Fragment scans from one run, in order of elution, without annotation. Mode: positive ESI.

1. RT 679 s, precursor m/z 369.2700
{"ions": [[328.2682, 1000], [352.2093, 667], [310.3091, 639], [224.1598, 611], [177.1650, 528], [195.0954, 514], [286.2344, 472], [100.0837, 458], [310.2594, 417], [179.0980, 403], [270.1382, 403], [295.1507, 389], [226.0571, 375], [286.1337, 361], [225.0809, 347], [295.1398, 347], [86.0631, 333], [267.1096, 333], [244.1754, 319], [334.2506, 319], [215.0830, 306], [300.2336, 306], [138.0655, 278], [175.1473, 278], [185.0800, 278], [234.1551, 278], [268.1314, 278], [286.1124, 278], [311.2547, 278], [328.9630, 278], [107.9650, 264], [207.1316, 264], [287.8948, 264], [253.1191, 250], [257.0250, 250], [275.9734, 250]]}

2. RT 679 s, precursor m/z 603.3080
{"ions": [[505.3472, 1000], [506.3725, 217], [569.8871, 168], [459.1693, 148], [270.2148, 132], [267.1225, 124], [334.1246, 113], [569.3926, 113], [220.1360, 110], [273.2138, 104], [415.2403, 102], [530.3481, 99], [159.1420, 85], [173.1600, 85], [227.1292, 82], [598.0097, 82], [120.9637, 80], [276.2049, 77], [468.2456, 77], [483.3535, 77], [385.2206, 71], [247.1609, 66], [309.9881, 66], [353.1518, 66], [541.3952, 66], [55.0542, 58], [325.2707, 58], [486.7894, 58], [175.1275, 55], [185.0809, 55], [245.2322, 55], [252.1457, 55], [420.9921, 55], [117.0872, 52], [241.1253, 52], [384.7793, 52]]}

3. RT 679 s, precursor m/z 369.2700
{"ions": [[133.1021, 1000], [352.3044, 1000], [123.0492, 582], [258.1412, 538], [324.1060, 506], [145.1064, 429], [95.0895, 406], [328.0827, 385], [369.2674, 377], [143.0856, 341], [206.1129, 341], [282.1451, 319], [314.2047, 319], [351.2584, 319], [235.1653, 297], [328.2714, 297], [169.0829, 275], [254.0355, 275], [123.0848, 264], [153.0482, 264], [265.1685, 264], [288.1482, 264], [329.2834, 264], [178.0755, 253], [228.8692, 242], [235.1463, 242], [249.1516, 231], [305.2924, 231], [314.2273, 231], [329.2545, 231], [355.3127, 231], [355.8346, 231], [171.0870, 220], [178.1330, 220], [241.1126, 220], [261.0930, 220]]}

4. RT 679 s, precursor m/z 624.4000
{"ions": [[601.3878, 1000], [163.1294, 622], [131.0751, 469], [591.3912, 387], [142.9417, 351], [273.1021, 351], [64.9799, 270], [140.0723, 216], [168.0667, 216], [301.9573, 216], [399.9254, 216], [352.8910, 207], [244.1621, 198], [369.0643, 198], [591.9078, 198], [57.0333, 180], [149.0576, 180], [281.1850, 180], [281.2331, 180], [424.3218, 180], [589.2531, 180], [613.4973, 180], [273.1606, 171], [541.1564, 171], [224.1068, 162], [389.2457, 162], [437.2045, 162], [500.3102, 162], [514.1613, 162], [542.9649, 162], [606.3381, 162], [624.3961, 162]]}

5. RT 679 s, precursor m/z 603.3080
{"ions": [[505.3466, 1000], [506.3487, 203], [603.3122, 202], [505.3669, 195], [171.1082, 97], [541.1268, 83], [548.0128, 68], [412.9829, 59], [483.3592, 57], [522.8482, 49], [298.9470, 46], [497.3524, 40], [287.0285, 37], [194.0822, 35], [583.8672, 35], [415.2374, 33], [433.2179, 33], [462.5671, 33], [567.1989, 33], [569.3806, 33], [586.2809, 33], [347.0800, 32], [460.3821, 32], [384.9397, 30], [400.9264, 30], [498.2542, 30], [560.4492, 30], [241.0257, 29], [247.1716, 29], [280.0900, 29], [517.2557, 29]]}

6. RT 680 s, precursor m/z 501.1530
{"ions": [[230.9382, 1000], [386.2094, 750], [227.1779, 694], [230.8907, 639], [483.3688, 611], [461.2173, 583], [279.1645, 556], [381.3123, 556], [322.1858, 528], [352.1430, 528], [219.1118, 500], [359.2443, 500], [379.7962, 500]]}

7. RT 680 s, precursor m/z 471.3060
{"ions": [[431.2273, 1000], [320.8747, 851], [250.1567, 702], [257.0341, 681], [431.2468, 659], [299.2460, 596], [171.0153, 574], [283.1768, 553], [368.0731, 532], [178.0466, 468], [252.2245, 468], [100.1154, 447], [242.1610, 447], [384.1641, 447], [135.0471, 404], [343.2226, 383], [396.2141, 383], [413.2039, 383]]}

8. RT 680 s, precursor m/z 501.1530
{"ions": [[366.0286, 1000], [295.1689, 922], [223.0351, 703], [418.1376, 547], [460.3191, 422], [331.3339, 406], [341.0636, 391], [379.1300, 391], [438.4915, 359], [355.0821, 344], [101.0943, 328], [134.9449, 328], [461.2774, 328], [379.1420, 313], [119.0793, 297], [319.1377, 297], [189.0148, 281], [316.1608, 281], [382.2936, 281], [472.3298, 281]]}

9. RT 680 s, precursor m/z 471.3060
{"ions": [[275.2095, 1000], [430.2375, 778], [431.2875, 540], [177.0988, 524], [431.3101, 524], [437.2617, 476], [187.0728, 317], [346.1830, 317], [414.3367, 317], [133.9872, 286], [157.0148, 286], [275.1199, 286], [286.8416, 286], [349.2631, 286], [430.1912, 286]]}

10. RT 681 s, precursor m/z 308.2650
{"ions": [[81.0708, 1000], [95.0860, 761], [146.0063, 667], [137.1104, 559], [109.1011, 521], [147.1163, 421], [135.1200, 380], [133.1010, 344], [93.0732, 339], [98.9937, 313], [292.2720, 292], [121.0988, 249], [250.1702, 241], [265.1025, 241], [135.1142, 235], [184.1181, 226], [224.1497, 226], [291.2670, 226], [111.1186, 221], [149.1312, 205], [86.0636, 185], [95.0786, 183], [134.1053, 174], [290.2858, 174], [153.0180, 169], [139.1192, 164], [234.0473, 164], [293.2223, 164], [155.0173, 154], [83.0827, 146], [151.1031, 144], [182.1572, 144], [199.1361, 144], [136.0955, 138], [119.0856, 137], [67.0558, 133]]}

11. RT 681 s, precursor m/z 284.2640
{"ions": [[172.1713, 1000], [228.2392, 438], [228.2290, 114], [241.0884, 106], [171.1116, 102], [102.0982, 85], [224.0342, 85], [60.0496, 77], [69.0721, 71], [83.0526, 69], [241.0997, 68], [71.0892, 68], [185.1170, 67], [142.1616, 63], [272.3124, 54], [60.0446, 52], [201.1424, 52], [155.0699, 44], [190.0638, 44], [257.1151, 44], [159.1132, 40], [71.0845, 38], [82.0728, 38], [88.0752, 38], [96.0851, 38], [114.0937, 38], [149.1387, 38], [184.1129, 38], [191.0721, 37], [191.0862, 37], [194.1302, 37], [199.1394, 37], [252.9459, 37], [102.0911, 35], [173.1672, 35], [184.2078, 35]]}

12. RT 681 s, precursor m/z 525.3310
{"ions": [[327.1916, 1000], [469.0800, 872], [133.0886, 718], [509.2082, 718], [293.1318, 692], [264.0984, 666], [326.2094, 666], [360.3250, 589], [280.9791, 538], [307.2130, 538], [383.1468, 538], [295.1831, 513], [410.8782, 513], [413.2539, 513], [428.1036, 513], [479.3021, 513], [175.1318, 487], [398.8323, 487], [474.2726, 487], [337.1877, 461], [373.7337, 461], [507.3956, 461]]}

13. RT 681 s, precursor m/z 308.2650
{"ions": [[95.0845, 1000], [109.1020, 409], [83.0856, 276], [81.0708, 260], [135.1255, 253], [123.1262, 247], [161.1329, 239], [121.1009, 234], [273.2565, 216], [107.0837, 212], [119.0805, 207], [91.0507, 193], [121.0693, 189], [100.0722, 184], [123.1207, 180], [156.9007, 156], [203.1846, 152], [238.2126, 152], [113.0775, 138], [114.0933, 138], [131.0924, 133], [93.0707, 124], [123.1133, 124], [151.1185, 124], [208.1264, 124], [168.1697, 120], [111.0900, 115], [111.1180, 115], [184.1165, 115], [250.1688, 115], [293.2221, 115], [111.0758, 115], [93.0303, 110], [140.1123, 110], [149.1286, 110], [183.0753, 110]]}

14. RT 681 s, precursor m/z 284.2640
{"ions": [[172.1666, 1000], [172.1762, 524], [228.2295, 385], [171.1047, 357], [168.1440, 182], [71.0886, 162], [91.0605, 135], [141.0789, 127], [228.2427, 117], [173.1772, 111], [282.1313, 111], [228.1820, 108], [60.0444, 100], [191.0774, 98], [96.0900, 95], [217.0912, 95], [255.1545, 91], [60.0487, 90], [213.0624, 90], [243.1484, 90], [109.1121, 87], [142.1641, 79], [170.0885, 74], [216.1250, 69], [102.0880, 66], [133.0791, 66], [88.0758, 63], [147.0842, 63], [164.9324, 63], [174.9356, 63], [165.0695, 61], [190.0666, 61], [221.0476, 61], [214.0702, 58], [166.0821, 56], [227.0725, 56]]}

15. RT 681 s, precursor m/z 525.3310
{"ions": [[496.1621, 1000], [490.4965, 655], [145.0447, 636], [201.8934, 636], [159.1316, 564], [152.1026, 545], [349.1024, 545], [177.1086, 527], [99.0810, 491], [117.0881, 491], [439.2310, 491], [69.0724, 455], [266.1628, 436], [397.2743, 436], [485.3579, 436], [479.3331, 418], [479.3677, 400], [186.9121, 382], [247.2009, 382], [403.1230, 382], [120.9573, 364], [133.0867, 364], [175.0349, 364], [327.2143, 364], [378.9417, 364], [397.1607, 364], [469.2646, 364], [485.3051, 364], [502.2477, 364], [508.3430, 364], [406.2458, 346], [517.7701, 346], [97.0367, 327], [121.1056, 327], [133.0779, 327], [212.1600, 327]]}

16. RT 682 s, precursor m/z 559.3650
{"ions": [[559.3643, 1000], [512.3505, 185], [433.1681, 132], [139.0805, 117], [388.2473, 111], [391.1577, 111], [176.0415, 108], [117.0855, 85], [270.1968, 82], [388.1700, 82], [259.1399, 73], [207.0672, 67], [303.1826, 67], [284.1555, 65], [478.3993, 65], [334.7413, 62], [395.9691, 62], [422.2478, 62], [501.3670, 62], [496.9853, 59], [516.1426, 59], [424.4834, 56], [491.1649, 56], [133.0842, 53], [153.9790, 53], [431.2958, 53], [497.2433, 53], [498.0739, 53]]}

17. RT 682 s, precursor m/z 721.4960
{"ions": [[546.2639, 1000], [647.4070, 771], [233.8237, 687], [620.6078, 362], [263.0897, 289], [313.2897, 289], [317.0563, 289], [397.2585, 289], [542.4454, 289], [109.0212, 265], [640.1743, 265], [206.1271, 253], [453.3006, 253], [112.1147, 241], [321.2388, 241], [387.0446, 241], [455.7948, 241], [658.1273, 241], [301.0807, 217], [325.2477, 217], [420.8897, 217], [663.1397, 217]]}

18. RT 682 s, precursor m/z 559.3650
{"ions": [[559.3612, 1000], [519.1701, 202], [475.2420, 184], [217.1247, 171], [112.0505, 145], [313.2035, 136], [519.2573, 132], [193.1215, 127], [117.0917, 123], [411.2607, 110], [149.1202, 105], [181.1632, 101], [281.1816, 101], [438.2809, 101], [266.0835, 97], [501.2458, 97], [514.2625, 92], [294.9451, 88], [313.6942, 88], [431.7562, 84], [274.1437, 79], [281.1094, 79], [452.3849, 79], [477.7977, 79], [502.2347, 79]]}

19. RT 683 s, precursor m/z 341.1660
{"ions": [[324.1903, 1000], [239.0979, 360], [301.0763, 309], [225.0689, 291], [239.0859, 274], [254.1136, 210], [240.1052, 177], [198.0519, 164], [175.1408, 161], [227.0519, 142], [253.1044, 133], [253.1149, 124], [254.1275, 124], [281.1423, 124], [221.1366, 121], [297.2454, 121], [124.8834, 117], [325.2007, 117], [171.1181, 114], [149.1418, 111], [156.0964, 111], [267.1227, 111], [226.0896, 105], [194.9938, 93], [299.2092, 90], [301.8603, 90], [222.2006, 87], [170.1031, 77], [178.0777, 77], [295.1466, 74], [121.0462, 71], [215.0635, 68], [296.2523, 68], [109.0998, 65], [239.1820, 65], [248.9894, 65]]}

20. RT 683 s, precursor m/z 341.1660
{"ions": [[324.1905, 1000], [253.1080, 530], [239.0881, 425], [226.0795, 408], [324.2015, 406], [225.0766, 309], [281.1325, 293], [260.0495, 230], [301.0733, 227], [325.1945, 227], [211.0726, 181], [283.1544, 178], [253.0996, 159], [324.2657, 158], [218.1223, 151], [212.0614, 135], [211.0488, 132], [257.1541, 118], [240.0952, 110], [75.0962, 99], [123.0406, 99], [197.0493, 99], [281.1472, 96], [211.0629, 89], [301.9013, 89], [310.1787, 89], [121.1094, 86], [229.2906, 86], [183.1063, 82], [154.9992, 79], [171.0712, 79], [243.1341, 79], [165.0913, 76], [223.1401, 76], [254.1065, 76], [150.0663, 72]]}

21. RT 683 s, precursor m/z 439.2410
{"ions": [[327.1426, 1000], [328.1411, 115], [211.0772, 70], [281.1341, 47], [226.0883, 40], [207.0756, 38], [272.0850, 36], [229.1787, 32], [399.2444, 31], [421.2620, 30], [399.2083, 29], [81.0652, 26], [251.0946, 26], [404.3294, 25], [253.0579, 25], [165.1320, 24], [281.1208, 23], [271.0728, 22], [281.1424, 22], [324.1772, 22], [89.0594, 21], [211.0559, 21], [267.0078, 21], [282.1406, 21], [399.1781, 21], [157.0434, 20], [308.9722, 20], [253.0658, 20], [262.0000, 19], [357.8024, 19], [181.0778, 18], [240.1628, 18], [302.7231, 18], [383.1987, 18], [422.8985, 18]]}

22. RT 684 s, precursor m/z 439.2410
{"ions": [[327.1439, 1000], [328.1455, 203], [281.1438, 152], [281.1335, 66], [225.0694, 66], [225.0788, 59], [399.2808, 56], [384.2153, 55], [383.2072, 51], [254.0772, 40], [399.2376, 35], [207.0682, 30], [326.9205, 25], [323.1960, 24], [107.0898, 22], [215.0609, 22], [147.0585, 21], [398.2054, 21], [333.3639, 21], [357.2145, 21], [404.3063, 21], [378.2062, 20], [112.1010, 19], [251.0939, 19], [253.0615, 18], [285.0883, 18], [199.0268, 17], [128.0409, 15], [220.9558, 15], [253.0708, 15], [282.9299, 15], [302.1613, 15], [309.1334, 15], [313.8203, 15], [333.1791, 15], [398.2596, 15]]}

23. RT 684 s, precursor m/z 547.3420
{"ions": [[117.0935, 1000]]}

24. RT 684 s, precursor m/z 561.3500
{"ions": [[525.3636, 1000], [515.3195, 857], [358.9671, 837], [263.2045, 531], [362.2406, 449], [289.1862, 408], [442.1165, 408], [515.3008, 408], [439.8114, 388], [460.4199, 388], [388.1758, 368], [418.8606, 368], [519.1847, 368], [521.2473, 368], [521.7239, 368]]}

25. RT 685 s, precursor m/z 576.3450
{"ions": [[576.3503, 1000], [547.3067, 610], [548.3439, 177], [573.2387, 151], [499.1700, 146], [494.9272, 115], [286.2348, 104], [479.3591, 104], [298.7857, 99], [345.2046, 94], [455.2295, 94], [536.1443, 94], [546.2316, 94], [548.8647, 94]]}

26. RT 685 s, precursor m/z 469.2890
{"ions": [[429.2050, 1000], [429.2663, 1000], [394.4099, 976], [181.0889, 953], [102.0651, 881], [209.0961, 715], [429.2428, 667], [214.8369, 619], [387.1240, 595], [415.3637, 595], [428.6955, 571], [207.0672, 548], [107.0790, 500], [125.0928, 476], [133.0916, 476], [177.1625, 476], [260.9546, 476], [287.1284, 476], [424.1609, 476], [131.0472, 453], [137.0535, 429], [428.2193, 429]]}

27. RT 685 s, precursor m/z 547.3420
{"ions": [[366.9971, 1000], [447.2839, 1000], [424.8223, 825]]}

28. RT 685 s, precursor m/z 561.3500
{"ions": [[404.9612, 1000], [459.3801, 567], [527.3525, 567], [503.3628, 550], [466.3074, 450], [247.0404, 417], [345.9836, 400], [420.2387, 400], [250.9973, 383], [149.0569, 367], [405.2072, 350], [202.1345, 333], [245.0620, 333], [314.0433, 333], [447.9073, 333], [521.3228, 333], [131.0753, 317], [324.8063, 317], [289.1660, 300], [291.2176, 300], [438.8152, 300], [460.9484, 300], [527.5944, 300]]}

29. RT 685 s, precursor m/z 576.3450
{"ions": [[384.3120, 1000], [494.4981, 970], [258.8327, 879], [497.3303, 879], [316.2251, 758], [319.0056, 697], [196.0620, 637], [536.2833, 637], [228.1359, 606], [334.8929, 606], [219.1525, 546], [423.2520, 546], [548.3759, 546], [558.1644, 546]]}

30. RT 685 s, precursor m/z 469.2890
{"ions": [[469.2953, 1000], [428.2214, 488], [239.1636, 426], [301.2196, 412], [429.2491, 307], [77.0468, 293], [429.3062, 251], [109.1061, 244], [392.3661, 209], [229.1352, 188], [134.0936, 175], [343.1995, 175], [412.3168, 175], [222.8700, 168], [360.3244, 168], [436.2551, 168], [144.0476, 147], [176.9906, 147], [415.3521, 133], [183.1375, 126], [280.8030, 126], [343.2407, 126], [388.1813, 126]]}

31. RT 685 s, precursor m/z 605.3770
{"ions": [[605.3853, 1000], [605.3688, 284], [565.7228, 74], [576.3805, 74], [525.8434, 70], [527.6648, 69], [302.0834, 67], [376.3364, 47], [507.1292, 47], [564.2555, 45], [568.3800, 42], [195.1010, 37], [503.3378, 37], [478.1840, 35], [479.2299, 35], [239.0824, 34], [438.2157, 34], [521.2761, 34], [558.4243, 34], [564.1653, 34], [229.1450, 32], [395.8629, 32], [238.1758, 30], [339.7221, 30], [376.7458, 30], [409.0202, 30], [421.7213, 30], [429.2925, 30], [570.4120, 30], [576.9821, 30]]}

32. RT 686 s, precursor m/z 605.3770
{"ions": [[437.2280, 1000], [277.1768, 786], [133.0909, 671], [217.2074, 628], [212.1212, 428], [307.2590, 414], [583.0538, 414], [209.0805, 357], [477.2292, 343], [293.1584, 314], [504.0082, 314], [547.3588, 314], [306.2099, 300], [307.1759, 300], [522.9600, 300], [375.1664, 286], [394.2193, 286], [576.3561, 271], [108.8904, 257], [116.0837, 257], [279.0914, 257], [407.9120, 257], [511.8450, 257], [569.8649, 257]]}

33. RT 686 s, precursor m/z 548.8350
{"ions": [[200.8763, 1000], [101.0677, 702], [175.1345, 553], [407.7206, 553], [271.1197, 532], [383.1697, 532], [192.1455, 490], [298.0788, 490], [501.3667, 490], [265.2099, 468], [394.7050, 468], [261.1496, 447], [457.9552, 426], [243.1728, 404], [435.8814, 404], [257.1434, 383], [465.1367, 383]]}

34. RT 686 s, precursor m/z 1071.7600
{"ions": [[869.2141, 1000], [440.2702, 909], [1007.5556, 757], [649.7309, 727], [655.1765, 636], [898.4069, 636], [1051.6075, 636], [129.0458, 606], [497.3648, 606], [595.8180, 606], [994.7155, 606], [716.3812, 545], [1015.9814, 545]]}

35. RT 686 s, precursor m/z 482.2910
{"ions": [[441.2721, 1000], [133.0848, 909], [441.2927, 439], [336.1409, 419], [295.1261, 378], [328.2958, 378], [124.0836, 357], [482.2847, 357], [416.1990, 327], [89.0659, 306], [315.2007, 296], [441.2066, 286], [157.0517, 265], [442.2977, 265], [442.2349, 255], [227.1271, 245], [443.2294, 235], [123.9493, 214], [139.1541, 214], [171.0980, 204], [302.8062, 204], [67.0520, 194], [250.0710, 194], [208.8946, 184], [283.2081, 184], [385.2763, 184], [397.3721, 184], [407.3117, 184], [441.2550, 161]]}

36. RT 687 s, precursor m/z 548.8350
{"ions": [[387.0789, 1000], [484.4007, 1000], [491.5054, 940], [276.0310, 909], [509.2664, 788], [519.2645, 758], [234.1601, 728], [117.0915, 667], [193.0211, 667], [227.1157, 636], [172.1141, 606], [250.1082, 606], [271.2229, 606], [431.2198, 606], [471.1259, 606], [206.1438, 576], [291.1817, 576], [462.1558, 576], [478.2286, 576], [229.0759, 546], [373.1433, 546], [451.1932, 546], [509.3208, 546]]}

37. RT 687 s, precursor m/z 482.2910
{"ions": [[441.3014, 1000], [304.2017, 276], [330.1990, 254], [343.7181, 238], [442.3162, 205], [289.2059, 200], [442.2656, 178], [158.0726, 168], [423.2419, 162], [442.2165, 151], [122.0987, 146], [175.0701, 146], [133.0858, 141], [80.0493, 130], [322.8946, 130], [440.2814, 130], [266.9878, 124], [267.1697, 119], [171.1011, 114], [387.3405, 114], [175.0999, 108], [425.2678, 103], [89.0600, 97], [101.0684, 97], [164.1497, 97], [441.2557, 97]]}

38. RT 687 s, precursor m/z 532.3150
{"ions": [[244.1023, 1000], [171.1475, 950], [121.0373, 850], [285.1304, 784], [90.0640, 500], [117.0991, 500], [216.8446, 450], [259.0905, 383], [216.1776, 367], [469.2517, 367], [523.2682, 367], [219.1051, 350], [377.7684, 333], [410.8505, 333], [261.9703, 317], [276.1777, 300], [304.9080, 300]]}

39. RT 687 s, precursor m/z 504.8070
{"ions": [[97.1016, 1000], [451.4035, 854], [465.3472, 805], [160.1132, 756], [451.6870, 707], [127.1304, 561], [332.2416, 561], [109.0656, 512], [465.2087, 512], [210.1843, 488], [247.0325, 488], [333.0969, 488], [385.1772, 488], [445.3372, 488], [335.9776, 463], [416.3951, 463], [338.1275, 439], [351.7995, 439], [371.2959, 439], [424.1616, 439]]}

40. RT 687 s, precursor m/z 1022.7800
{"ions": [[1022.7800, 1000], [233.1837, 427], [175.1342, 325], [117.0906, 319], [523.3849, 256], [1006.7082, 256], [291.2249, 184], [118.0923, 177], [59.0541, 138], [982.9708, 99], [289.2119, 92], [407.3007, 89], [292.2141, 79], [848.0063, 79], [899.6855, 76], [465.3595, 72], [117.0734, 69], [774.5603, 69], [1006.7527, 69], [233.1468, 66], [349.2681, 66], [428.1966, 66], [888.7713, 66], [291.2096, 62], [924.6122, 62], [948.6694, 62], [465.3340, 59], [846.8375, 59], [977.3526, 59]]}

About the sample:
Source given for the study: cover crops
Preparation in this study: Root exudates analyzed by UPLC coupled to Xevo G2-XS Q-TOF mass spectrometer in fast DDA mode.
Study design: Root exudates of about 19 cover crop species were profiled by untapped LC-MS/MS in data-dependent acquisition mode. Each species has about three replicates, alongside pooled QC and blank samples. The design supports comparing exudate profiles between species.
Sample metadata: material: root exudate
Study: CoverCrop RootExudates LCMS/MS DDA
Accession: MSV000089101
